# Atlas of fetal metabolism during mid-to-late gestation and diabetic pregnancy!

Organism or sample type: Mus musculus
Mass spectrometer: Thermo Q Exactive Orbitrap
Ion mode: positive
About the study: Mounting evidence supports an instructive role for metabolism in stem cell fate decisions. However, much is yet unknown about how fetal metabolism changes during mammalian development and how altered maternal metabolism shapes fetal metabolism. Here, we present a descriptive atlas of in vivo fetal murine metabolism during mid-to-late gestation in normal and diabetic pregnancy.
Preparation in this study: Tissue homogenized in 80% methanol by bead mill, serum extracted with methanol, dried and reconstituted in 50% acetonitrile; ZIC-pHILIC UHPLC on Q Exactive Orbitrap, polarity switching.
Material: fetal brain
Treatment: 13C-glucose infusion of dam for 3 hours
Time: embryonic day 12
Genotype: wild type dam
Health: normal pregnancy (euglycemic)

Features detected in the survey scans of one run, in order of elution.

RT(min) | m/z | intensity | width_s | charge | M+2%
4.79 | 118.1417 | 5.1e4 | 28 | - | -
4.79 | 280.1373 | 3.6e4 | 25 | - | -
4.85 | 176.1385 | 1.3e5 | 32 | - | -
4.85 | 323.2066 | 1.1e5 | 16 | - | -
4.85 | 392.1459 | 9.3e4 | 32 | - | -
4.85 | 205.1175 | 6.3e4 | 32 | - | -
4.85 | 150.0324 | 6.0e4 | 19 | - | -
4.85 | 676.2035 | 5.8e4 | 41 | - | -
4.85 | 150.0458 | 5.1e4 | 16 | - | -
4.85 | 155.0442 | 4.4e4 | 35 | - | -
4.85 | 192.0233 | 3.7e4 | 19 | - | -
4.85 | 338.1359 | 3.1e4 | 16 | - | -
4.89 | 118.0754 | 2.1e5 | 26 | - | -
4.89 | 119.0918 | 1.9e5 | 19 | - | -
4.89 | 150.0379 | 1.7e5 | 19 | - | -
4.89 | 151.0572 | 1.2e5 | 19 | - | -
4.89 | 150.0510 | 1.2e5 | 22 | - | -
4.89 | 252.1612 | 1.1e5 | 32 | - | -
4.89 | 150.1061 | 9.1e4 | 22 | - | -
4.89 | 133.1330 | 8.9e4 | 19 | - | -
4.89 | 288.1900 | 7.5e4 | 29 | - | -
4.89 | 135.0270 | 6.9e4 | 25 | - | -
4.89 | 151.0552 | 5.8e4 | 35 | - | -
4.89 | 150.0827 | 5.8e4 | 19 | - | -
4.89 | 261.1195 | 5.4e4 | 70 | - | -
4.89 | 102.0550 | 4.7e4 | 51 | - | -
4.89 | 388.1875 | 4.7e4 | 32 | - | -
4.89 | 194.0215 | 4.5e4 | 19 | - | -
4.89 | 257.0730 | 4.1e4 | 16 | - | -
4.89 | 784.5795 | 2.5e4 | 38 | - | -
4.95 | 164.0910 | 1.3e5 | 79 | - | -
4.95 | 150.0082 | 1.2e5 | 25 | - | -
4.95 | 150.0759 | 9.2e4 | 32 | - | -
4.95 | 134.0345 | 8.7e4 | 25 | - | -
4.95 | 269.0864 | 7.3e4 | 28 | - | -
4.95 | 152.0617 | 6.3e4 | 29 | - | -
4.95 | 132.0803 | 4.8e4 | 57 | - | -
5.00 | 118.1050 | 1.5e5 | 12 | - | -
5.00 | 150.0788 | 1.3e5 | 22 | - | -
5.00 | 243.0518 | 1.1e5 | 19 | - | -
5.00 | 176.1274 | 1.1e5 | 35 | - | -
5.00 | 132.0650 | 1.0e5 | 31 | - | -
5.00 | 119.1027 | 7.7e4 | 29 | - | -
5.00 | 119.0158 | 6.0e4 | 19 | - | -
5.00 | 154.0712 | 5.1e4 | 35 | - | -
5.00 | 249.0595 | 3.4e4 | 22 | - | -
5.00 | 236.1116 | 3.1e4 | 25 | - | -
5.05 | 409.1847 | 1.6e5 | 19 | 1 | -
5.05 | 146.0594 | 1.3e5 | 22 | - | -
5.05 | 106.0497 | 5.1e4 | 19 | - | -
5.05 | 375.2003 | 4.8e4 | 15 | - | -
5.05 | 391.2818 | 3.8e4 | 85 | - | -
5.05 | 201.0853 | 3.6e4 | 37 | - | -
5.05 | 212.1164 | 3.6e4 | 44 | - | -
5.05 | 354.2829 | 1.6e4 | 50 | - | -
5.10 | 205.0811 | 1.0e5 | 25 | - | -
5.10 | 147.0757 | 4.5e4 | 57 | - | -
5.10 | 205.0646 | 3.5e4 | 22 | - | -
5.10 | 406.1796 | 3.3e4 | 38 | - | -
5.10 | 733.5518 | 3.3e4 | 44 | - | -
5.10 | 170.0592 | 3.2e4 | 22 | - | -
5.10 | 257.1230 | 2.3e4 | 22 | - | -
5.10 | 192.1586 | 2.3e4 | 60 | - | -
5.10 | 203.1381 | 2.1e4 | 13 | - | -
5.10 | 228.2311 | 1.8e4 | 41 | - | -
5.15 | 144.0801 | 8.2e4 | 25 | - | -
5.15 | 159.0909 | 5.3e4 | 28 | - | -
5.15 | 538.0928 | 4.4e4 | 31 | - | -
5.15 | 428.0782 | 3.1e4 | 16 | - | -
5.15 | 838.1971 | 2.8e4 | 22 | - | -
5.15 | 404.9827 | 2.1e4 | 32 | - | -
5.15 | 232.1532 | 1.9e4 | 22 | - | -
5.15 | 782.5635 | 1.8e4 | 38 | - | -
5.15 | 174.1118 | 1.8e4 | 44 | - | -
5.15 | 304.2463 | 1.6e4 | 41 | - | -
5.20 | 139.0495 | 1.9e5 | 28 | - | -
5.20 | 261.1431 | 1.6e5 | 28 | - | -
5.20 | 295.1273 | 1.5e5 | 22 | 1 | -
5.20 | 245.0149 | 9.0e4 | 34 | - | -
5.20 | 184.0708 | 8.0e4 | 28 | - | -
5.20 | 327.0061 | 7.1e4 | 47 | - | -
5.20 | 382.1983 | 5.3e4 | 118 | - | -
5.20 | 645.1031 | 5.1e4 | 19 | - | -
5.20 | 232.0933 | 5.0e4 | 19 | - | -
5.20 | 431.0626 | 3.8e4 | 16 | - | -
5.20 | 261.0832 | 3.8e4 | 22 | - | -
5.20 | 214.1254 | 3.6e4 | 44 | - | -
5.20 | 380.1891 | 3.4e4 | 57 | - | -
5.20 | 200.9756 | 3.2e4 | 22 | - | -
5.20 | 191.1099 | 3.0e4 | 47 | - | -
5.20 | 450.0937 | 2.9e4 | 22 | - | -
5.20 | 235.1164 | 2.7e4 | 53 | - | -
5.20 | 759.5672 | 2.3e4 | 31 | - | -
5.20 | 409.0809 | 2.2e4 | 19 | - | -
5.20 | 418.1618 | 2.0e4 | 19 | - | -
5.20 | 151.0958 | 2.0e4 | 41 | - | -
5.20 | 231.1423 | 1.4e4 | 35 | - | -
5.26 | 194.0474 | 1.7e5 | 25 | - | -
5.26 | 371.1558 | 1.1e5 | 25 | 1 | -
5.26 | 445.0587 | 1.0e5 | 25 | - | -
5.26 | 239.0069 | 9.5e4 | 25 | - | -
5.26 | 279.0280 | 9.2e4 | 22 | - | -
5.26 | 162.1117 | 8.7e4 | 28 | - | -
5.26 | 301.0097 | 6.9e4 | 25 | - | -
5.26 | 423.1805 | 6.2e4 | 206 | - | -
5.26 | 245.1594 | 5.0e4 | 28 | - | -
5.26 | 322.0508 | 4.3e4 | 19 | - | -
5.26 | 212.0734 | 4.3e4 | 47 | - | -
5.26 | 276.1943 | 4.1e4 | 60 | - | -
5.26 | 501.0539 | 3.8e4 | 19 | - | -
5.26 | 656.1455 | 3.7e4 | 22 | - | -
5.26 | 199.0627 | 3.4e4 | 25 | - | -
5.26 | 382.0908 | 3.4e4 | 16 | - | -
5.26 | 119.0699 | 3.3e4 | 22 | - | -
5.26 | 197.0574 | 3.3e4 | 22 | - | -
5.26 | 527.0501 | 3.3e4 | 19 | - | -
5.26 | 207.1581 | 3.0e4 | 54 | - | -
5.26 | 287.0139 | 2.7e4 | 16 | - | -
5.26 | 193.1327 | 2.5e4 | 57 | - | -
5.26 | 816.2162 | 2.3e4 | 19 | - | -
5.26 | 234.0960 | 1.7e4 | 19 | - | -
5.26 | 199.1684 | 1.7e4 | 25 | - | -
5.26 | 634.1631 | 1.6e4 | 13 | - | -
5.31 | 348.1398 | 1.2e5 | 19 | - | -
5.31 | 342.2003 | 4.3e4 | 181 | - | -
5.31 | 266.1220 | 3.9e4 | 35 | - | -
5.31 | 512.0966 | 3.8e4 | 22 | - | -
5.31 | 158.0805 | 3.5e4 | 57 | - | -
5.31 | 412.1377 | 3.4e4 | 22 | - | -
5.31 | 212.1339 | 3.4e4 | 22 | - | -
5.31 | 142.0856 | 2.5e4 | 44 | - | -
5.31 | 141.1128 | 2.1e4 | 35 | - | -
5.31 | 81.0450 | 1.9e4 | 38 | - | -
5.31 | 155.1060 | 1.9e4 | 32 | - | -
5.31 | 165.0303 | 1.9e4 | 13 | - | -
5.31 | 180.1011 | 1.7e4 | 32 | - | -
5.31 | 117.1020 | 1.7e4 | 38 | - | -
5.31 | 192.0858 | 1.4e4 | 22 | - | -
5.31 | 326.0099 | 1.2e4 | 22 | - | -
5.36 | 212.0113 | 9.0e4 | 54 | - | -
5.36 | 204.0858 | 8.8e4 | 35 | - | -
5.36 | 444.1353 | 5.8e4 | 16 | - | -
5.36 | 197.0524 | 4.4e4 | 29 | - | -
5.36 | 284.1418 | 3.1e4 | 22 | - | -
5.36 | 258.1183 | 2.8e4 | 29 | - | -
5.36 | 437.0404 | 2.7e4 | 13 | - | -
5.36 | 123.0548 | 2.4e4 | 38 | - | -
5.36 | 186.1229 | 2.2e4 | 41 | - | -
5.36 | 212.1208 | 2.2e4 | 22 | - | -
5.36 | 168.1223 | 1.8e4 | 41 | - | -
5.36 | 206.0656 | 1.8e4 | 25 | - | -
5.36 | 248.0937 | 1.5e4 | 19 | - | -
5.36 | 225.1335 | 1.3e4 | 19 | - | -
5.42 | 212.1253 | 1.5e5 | 22 | - | -
5.42 | 212.1109 | 9.3e4 | 32 | - | -
5.42 | 216.0969 | 7.3e4 | 22 | - | -
5.42 | 158.0441 | 5.8e4 | 25 | - | -
5.42 | 212.0804 | 5.2e4 | 54 | - | -
5.42 | 396.1063 | 5.1e4 | 16 | - | -
5.42 | 359.1825 | 4.9e4 | 22 | - | -
5.42 | 455.1782 | 4.8e4 | 25 | - | -
5.42 | 278.1220 | 4.5e4 | 19 | - | -
5.42 | 228.1218 | 4.0e4 | 54 | - | -
5.42 | 422.1028 | 3.2e4 | 16 | - | -
5.42 | 238.1272 | 3.0e4 | 25 | - | -
5.42 | 734.5622 | 2.4e4 | 44 | - | -
5.42 | 135.1011 | 2.0e4 | 38 | - | -
5.42 | 238.0732 | 1.9e4 | 19 | - | -
5.42 | 281.1117 | 1.5e4 | 22 | - | -
5.42 | 429.2427 | 1.3e4 | 16 | - | -
5.42 | 439.2082 | 1.1e4 | 16 | - | -
5.47 | 212.1046 | 1.6e5 | 50 | - | -
5.47 | 214.0978 | 1.5e5 | 57 | - | -
5.47 | 222.0960 | 1.4e5 | 35 | - | -
5.47 | 213.0933 | 1.1e5 | 47 | - | -
5.47 | 212.1024 | 1.0e5 | 64 | - | -
5.47 | 224.1117 | 8.2e4 | 35 | - | -
5.47 | 616.1727 | 7.6e4 | 95 | 1 | -
5.47 | 166.1067 | 6.3e4 | 32 | - | -
5.47 | 292.1488 | 5.9e4 | 19 | - | -
5.47 | 312.1636 | 5.7e4 | 22 | - | -
5.47 | 129.1018 | 5.4e4 | 29 | - | -
5.47 | 330.1294 | 5.4e4 | 16 | - | -
5.47 | 212.1782 | 4.6e4 | 47 | - | -
5.47 | 277.0838 | 3.0e4 | 19 | - | -
5.47 | 278.1330 | 2.8e4 | 22 | - | -
5.47 | 218.1127 | 2.8e4 | 22 | - | -
5.47 | 250.1273 | 2.6e4 | 19 | - | -
5.47 | 182.1016 | 2.2e4 | 19 | - | -
5.47 | 172.0360 | 2.2e4 | 19 | - | -
5.47 | 100.0393 | 2.1e4 | 22 | - | -
5.47 | 171.1372 | 2.1e4 | 44 | - | -
5.47 | 124.0965 | 1.8e4 | 35 | - | -
5.47 | 177.0860 | 1.8e4 | 25 | - | -
5.47 | 260.0685 | 1.8e4 | 19 | - | -
5.47 | 487.1754 | 1.8e4 | 16 | - | -
5.47 | 169.1215 | 1.7e4 | 32 | - | -
5.47 | 186.0753 | 1.6e4 | 22 | - | -
5.47 | 188.0909 | 1.5e4 | 32 | - | -
5.47 | 435.2058 | 1.4e4 | 13 | - | -
